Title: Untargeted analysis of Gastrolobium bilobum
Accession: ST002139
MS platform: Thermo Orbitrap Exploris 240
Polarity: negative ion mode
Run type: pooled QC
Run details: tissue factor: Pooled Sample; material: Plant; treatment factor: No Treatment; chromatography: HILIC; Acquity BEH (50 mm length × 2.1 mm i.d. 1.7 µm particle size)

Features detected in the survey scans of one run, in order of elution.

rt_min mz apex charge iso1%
0.32 311.169 2.1e5 - -
0.32 242.960 1.7e5 - -
0.32 143.035 8.9e4 - -
0.32 236.961 5.8e4 - -
0.32 99.045 4.3e4 - -
0.32 102.938 4.2e4 - -
0.32 223.900 3.7e4 - -
0.32 245.875 3.3e4 - -
0.32 244.976 2.4e5 1 16
0.32 325.184 1.7e5 1 25
0.32 403.065 5.7e4 - -
0.32 407.007 5.6e4 - -
0.32 345.022 5.4e4 - -
0.32 235.926 4.7e4 - -
0.32 101.061 4.4e4 - -
0.32 190.843 3.1e4 - -
0.33 335.077 2.7e5 1 18
0.33 325.049 2.0e5 - -
0.33 297.153 1.1e5 1 20
0.33 357.059 8.8e4 - -
0.33 339.200 5.9e4 - -
0.33 285.979 5.7e4 - -
0.33 128.929 5.3e4 - -
0.33 260.039 4.2e4 - -
0.33 286.884 3.5e4 - -
0.33 447.093 3.3e5 1 25
0.33 309.119 3.1e5 - -
0.33 166.051 2.8e5 1 12
0.33 326.109 1.8e5 - -
0.33 299.090 8.9e4 - -
0.33 327.046 7.4e4 - -
0.33 217.065 5.4e4 - -
0.33 312.172 5.2e4 - -
0.33 265.976 3.7e4 - -
0.33 374.050 3.2e4 - -
0.34 248.018 1.5e5 - -
0.34 199.981 8.9e4 - -
0.34 167.932 8.5e4 - -
0.34 231.027 7.3e4 - -
0.34 303.968 5.0e4 - -
0.34 255.822 9.3e4 - -
0.34 82.954 8.2e4 - -
0.34 257.819 6.7e4 - -
0.34 361.089 5.9e4 - -
0.34 194.856 5.4e4 - -
0.34 169.929 3.3e4 - -
0.34 145.950 2.9e4 - -
0.35 415.197 1.3e5 1 23
0.35 214.880 1.3e5 - -
0.35 129.019 7.8e4 - -
0.35 463.045 6.9e4 - -
0.35 193.035 6.3e4 - -
0.35 196.853 5.6e4 - -
0.35 199.851 4.6e4 - -
0.35 510.089 2.7e5 - -
0.35 262.965 1.9e5 - -
0.35 268.031 1.7e5 - -
0.35 249.997 1.6e5 - -
0.35 362.073 9.1e4 - -
0.35 225.870 7.8e4 - -
0.35 195.855 6.7e4 - -
0.35 207.066 4.6e4 - -
0.36 263.016 4.7e5 - -
0.36 426.116 4.6e5 1 19
0.36 177.056 4.1e5 1 21
0.36 236.005 3.5e5 - -
0.36 214.929 3.3e5 - -
0.36 284.041 3.0e5 - -
0.36 391.001 1.2e5 - -
0.36 463.143 1.1e5 - -
0.36 342.095 1.1e5 - -
0.36 443.099 8.4e4 - -
0.36 320.099 6.8e4 - -
0.36 264.945 4.0e5 - -
0.36 121.030 2.8e5 - -
0.36 161.082 1.8e5 - -
0.36 502.157 1.7e5 - -
0.36 210.026 1.5e5 - -
0.36 200.020 1.4e5 - -
0.36 253.889 1.2e5 - -
0.36 254.052 8.0e4 - -
0.36 171.066 2.8e5 - -
0.36 186.906 1.9e5 - -
0.36 195.906 1.7e5 - -
0.36 258.171 1.4e5 - -
0.36 250.920 1.3e5 - -
0.36 196.025 1.1e5 - -
0.36 245.984 1.1e5 - -
0.36 245.903 1.1e5 - -
0.36 179.035 9.6e4 - -
0.36 270.992 9.5e4 - -
0.36 215.093 8.6e4 - -
0.36 281.042 7.1e4 - -
0.36 265.148 4.8e4 - -
0.37 346.078 3.9e5 - -
0.37 249.893 3.3e5 - -
0.37 99.926 2.1e5 - -
0.37 320.074 1.8e5 - -
0.37 251.890 1.7e5 - -
0.37 321.167 1.6e5 - -
0.37 116.921 1.3e5 - -
0.37 162.917 1.0e5 - -
0.37 62.985 4.5e5 - -
0.37 299.892 1.9e5 - -
0.37 424.136 1.3e5 - -
0.37 226.869 9.5e4 - -
0.37 190.916 9.0e4 - -
0.37 417.212 8.2e4 - -
0.37 346.114 5.2e4 - -
0.38 286.897 1.8e5 - -
0.38 341.943 1.0e5 - -
0.38 280.908 1.0e5 - -
0.38 400.118 8.8e4 - -
0.38 134.898 8.6e4 - -
0.38 332.895 8.3e4 - -
0.38 333.900 6.9e4 - -
0.38 266.912 3.2e5 - -
0.38 492.115 3.1e5 - -
0.38 316.921 2.2e5 - -
0.38 263.918 2.1e5 - -
0.38 227.058 2.0e5 - -
0.38 259.878 1.1e5 - -
0.38 169.021 1.0e5 - -
0.38 68.996 6.6e4 - -
0.38 161.885 6.2e4 - -
0.39 223.872 3.7e5 - -
0.39 363.120 3.5e5 - -
0.39 173.926 3.0e5 - -
0.39 536.105 2.7e5 - -
0.39 174.041 1.9e5 - -
0.39 224.871 1.8e5 - -
0.39 237.036 1.7e5 - -
0.39 219.919 1.7e5 - -
0.39 326.073 1.7e5 - -
0.39 251.846 1.4e5 - -
0.39 239.904 1.3e5 - -
0.39 273.883 1.2e5 - -
0.39 488.177 9.8e4 - -
0.39 207.907 8.8e4 - -
0.39 163.897 8.4e4 - -
0.39 268.015 7.2e4 - -
0.39 129.056 5.7e4 - -
0.39 168.041 4.8e5 - -
0.39 204.932 4.2e5 - -
0.39 231.037 3.2e5 - -
0.39 247.892 2.8e5 - -
0.39 246.927 2.8e5 - -
0.39 389.064 2.8e5 - -
0.39 222.874 2.2e5 - -
0.39 201.077 2.0e5 - -
0.39 191.020 1.5e5 - -
0.39 260.897 9.5e4 - -
0.39 334.884 8.5e4 - -
0.39 405.037 7.0e4 - -
0.39 306.120 6.9e4 - -
0.40 309.860 2.5e5 - -
0.40 276.868 2.5e5 - -
0.40 249.849 1.7e5 - -
0.40 209.949 1.5e5 - -
0.40 247.917 1.3e5 - -
0.40 129.936 1.2e5 - -
0.40 215.092 1.1e5 - -
0.40 442.075 1.0e5 - -
0.40 188.904 1.0e5 - -
0.40 267.910 1.0e5 - -
0.40 147.963 8.5e4 - -
0.40 256.085 8.2e4 - -
0.40 387.108 6.7e4 - -
0.40 287.089 3.4e5 - -
0.40 315.930 2.6e5 - -
0.40 246.895 1.1e5 - -
0.40 221.875 4.5e5 - -
0.40 194.906 2.7e5 - -
0.40 236.909 1.3e5 - -
0.40 145.919 1.1e5 - -
0.40 250.057 7.8e4 - -
0.41 93.008 3.2e5 - -
0.41 189.077 2.0e5 - -
0.41 278.068 1.9e5 - -
0.41 283.903 1.5e5 - -
0.41 435.188 1.3e5 - -
0.41 148.970 9.2e4 - -
0.41 438.234 7.7e4 - -
0.41 244.897 1.6e5 - -
0.41 189.040 1.3e5 - -
0.41 337.879 1.1e5 - -
0.41 158.993 8.2e4 - -
0.41 370.125 7.9e4 - -
0.42 394.172 1.4e5 - -
0.42 279.928 1.3e5 - -
0.42 278.865 1.2e5 - -
0.42 50.022 1.1e5 - -
0.42 212.911 1.1e5 - -
0.42 308.135 8.2e4 - -
0.42 236.953 5.8e4 - -
0.42 177.908 3.6e5 - -
0.42 302.088 3.6e5 - -
0.42 99.926 2.0e5 - -
0.42 227.055 2.0e5 - -
0.42 452.131 1.7e5 - -
0.42 294.047 1.6e5 - -
0.42 137.892 1.4e5 - -
0.42 128.929 8.5e4 - -
0.42 145.014 8.3e4 - -
0.42 332.895 7.6e4 - -
0.43 389.136 3.3e5 1 18
0.43 266.045 2.3e5 - -
0.43 202.929 1.8e5 - -
0.43 132.900 1.4e5 - -
0.43 425.135 1.3e5 - -
0.43 352.992 1.1e5 - -
0.43 227.060 8.9e4 - -
0.43 135.895 4.0e5 - -
0.43 182.993 2.2e5 - -
0.43 139.004 2.2e5 - -
0.43 382.162 2.0e5 - -
0.43 161.046 1.5e5 - -
0.43 304.103 1.4e5 - -
0.43 234.820 1.2e5 - -
0.43 225.870 9.4e4 - -
0.43 326.109 9.0e4 - -
0.43 290.070 8.1e4 - -
0.43 87.009 6.3e4 - -
0.43 302.975 6.3e4 - -
0.44 203.050 2.2e5 - -
0.44 200.859 1.1e5 - -
0.44 224.827 8.6e4 - -
0.44 197.852 6.6e4 - -
0.44 222.830 6.4e4 - -
0.44 155.866 1.4e5 - -
0.44 379.161 1.3e5 - -
0.44 255.822 1.0e5 - -
0.44 185.911 1.0e5 - -
0.44 480.245 6.6e4 - -
0.44 199.805 3.8e4 - -
0.44 207.051 3.7e4 - -
0.45 153.869 2.1e5 - -
0.45 257.819 1.1e5 - -
0.45 196.853 9.4e4 - -
0.45 194.856 8.7e4 - -
0.45 160.918 5.7e4 - -
0.45 195.811 5.6e4 - -
0.45 392.156 5.2e4 - -
0.45 198.851 4.7e4 - -
0.45 244.849 3.9e4 - -
0.45 387.021 3.8e4 - -
0.45 229.901 2.7e5 - -
0.45 199.850 4.0e4 - -
0.45 432.196 2.7e5 - -
0.45 377.182 1.5e5 - -
0.45 200.950 1.1e5 - -
0.45 375.166 8.7e4 - -
0.45 452.203 7.3e4 - -
0.45 241.108 5.4e4 - -
0.45 521.089 4.2e4 - -
0.45 425.176 3.9e4 - -
0.46 185.082 1.3e5 - -
0.46 423.179 1.1e5 - -
0.46 245.875 4.7e4 - -
0.46 463.255 3.4e4 - -
0.46 213.077 3.0e4 - -
0.46 257.030 2.9e4 - -
0.46 217.108 1.8e5 1 13
0.46 213.880 5.2e4 - -
0.46 230.901 5.0e4 - -
0.46 280.104 4.5e4 - -
0.46 346.078 4.3e4 - -
0.46 390.104 3.5e4 - -
0.46 113.024 3.1e4 - -
0.47 287.089 4.3e5 1 13
0.47 415.198 6.4e4 - -
0.47 329.088 5.1e4 - -
0.47 129.019 4.5e4 - -
0.47 216.088 3.2e4 - -
0.47 285.007 2.9e4 - -
0.47 352.067 1.4e5 1 18
0.47 241.083 1.3e5 - -
0.47 189.858 3.7e4 - -
0.48 385.114 3.0e5 1 24
0.48 448.110 2.6e5 1 19
0.48 160.936 1.7e5 - -
0.48 289.072 1.5e5 1 18
0.48 447.134 9.1e4 - -
0.48 504.173 9.0e4 - -
0.48 277.059 8.7e4 - -
0.48 134.865 7.8e4 - -
0.48 312.836 5.2e4 - -
0.48 335.077 5.0e4 - -
0.48 168.041 4.7e4 - -
0.48 217.880 4.2e4 - -
0.48 401.109 4.2e4 - -
0.48 238.913 3.0e4 - -
0.48 163.040 2.8e5 1 12
0.48 231.081 1.9e5 1 15
0.48 417.213 1.2e5 1 25
0.48 262.965 7.3e4 - -
0.48 277.067 5.9e4 - -
0.48 331.006 5.3e4 - -
0.48 279.056 4.6e4 - -
0.48 423.091 4.0e4 - -
0.48 487.182 4.0e4 - -
0.48 316.058 2.8e4 - -
0.49 434.202 1.2e5 - -
0.49 248.018 8.1e4 - -
0.49 171.947 7.0e4 - -
0.49 239.093 6.0e4 - -
0.49 91.055 4.5e4 - -
0.49 302.088 4.2e4 - -
0.49 159.939 4.1e4 - -
0.49 440.131 3.7e4 - -
0.49 173.082 3.4e4 - -
0.49 188.950 2.4e5 - -
0.49 327.087 9.2e4 - -
0.49 363.105 5.0e4 - -
0.49 187.861 4.4e4 - -
0.49 175.981 3.5e4 - -
0.49 231.027 3.4e4 - -
0.49 136.863 3.2e4 - -
0.49 247.960 2.9e4 - -
0.49 270.992 2.8e4 - -
0.49 171.066 1.4e5 1 16
0.49 300.109 1.2e5 - -
0.49 129.056 1.0e5 - -
0.49 391.080 7.3e4 - -
0.49 403.161 5.8e4 - -
0.49 267.124 4.8e4 - -
0.49 204.925 4.2e4 - -
0.49 120.032 4.0e4 - -
0.49 262.976 3.9e4 - -
0.49 228.981 3.2e4 - -
0.49 278.052 3.0e4 - -
0.50 116.929 4.3e5 - -
0.50 215.056 1.8e5 1 12
0.50 316.909 7.5e4 - -
0.50 510.089 3.5e4 - -
0.50 68.002 3.0e4 - -
0.50 132.868 9.4e4 - -
0.50 447.093 7.8e4 - -
0.50 315.109 3.9e4 - -
0.50 146.939 3.7e4 - -
0.50 223.900 3.6e4 - -
0.50 516.170 3.5e4 - -
0.50 334.892 3.2e4 - -
0.51 409.150 4.1e4 - -
0.51 584.198 3.8e4 - -
0.51 170.046 3.8e4 - -
0.51 567.208 3.3e4 - -
0.51 485.112 3.2e4 - -
0.51 258.955 3.2e5 1 8
0.51 273.023 8.3e4 - -
0.51 405.130 5.7e4 - -
0.51 244.007 5.4e4 - -
0.51 171.831 4.9e4 - -
0.51 531.118 4.9e4 - -
0.51 91.010 4.2e4 - -
0.51 91.024 3.5e4 - -
0.52 449.186 4.7e5 - -
0.52 499.180 1.9e5 1 31
0.52 222.025 1.2e5 - -
0.52 274.986 1.2e5 - -
0.52 169.834 8.3e4 - -
0.52 157.901 6.0e4 - -
0.52 468.126 4.0e4 - -
0.52 521.089 3.8e4 - -
0.52 348.907 3.5e4 - -
0.52 337.114 3.0e4 - -
0.52 97.029 9.8e4 - -
0.52 503.123 8.5e4 1 31
0.52 561.255 4.2e4 - -
0.52 299.958 4.1e4 - -
0.52 379.197 3.1e4 - -
0.53 260.039 1.1e5 - -
0.53 197.963 8.8e4 - -
0.53 145.927 8.1e4 - -
0.53 273.985 6.0e4 - -
0.53 88.004 4.6e4 - -
0.53 243.049 4.1e4 - -
0.53 193.035 3.7e4 - -
0.53 102.932 2.1e5 - -
0.53 379.161 1.7e5 - -
0.53 299.919 9.8e4 - -
0.53 167.837 6.7e4 - -
0.53 242.047 4.4e4 - -
0.53 140.035 3.1e4 - -
0.53 396.151 2.1e5 1 16
0.53 102.020 1.4e5 - -
0.53 68.996 1.1e5 - -
0.53 287.150 6.6e4 - -
0.53 369.132 6.5e4 - -
0.53 570.110 6.0e4 - -
0.53 253.032 5.9e4 - -
0.53 168.989 4.2e4 - -
0.53 188.971 3.5e4 - -
0.53 114.934 3.4e4 - -
0.53 84.939 3.2e4 - -
0.54 98.939 3.4e5 - -
0.54 174.059 3.0e5 - -
0.54 191.073 1.8e5 - -
0.54 173.963 1.7e5 - -
0.54 115.040 1.6e5 - -
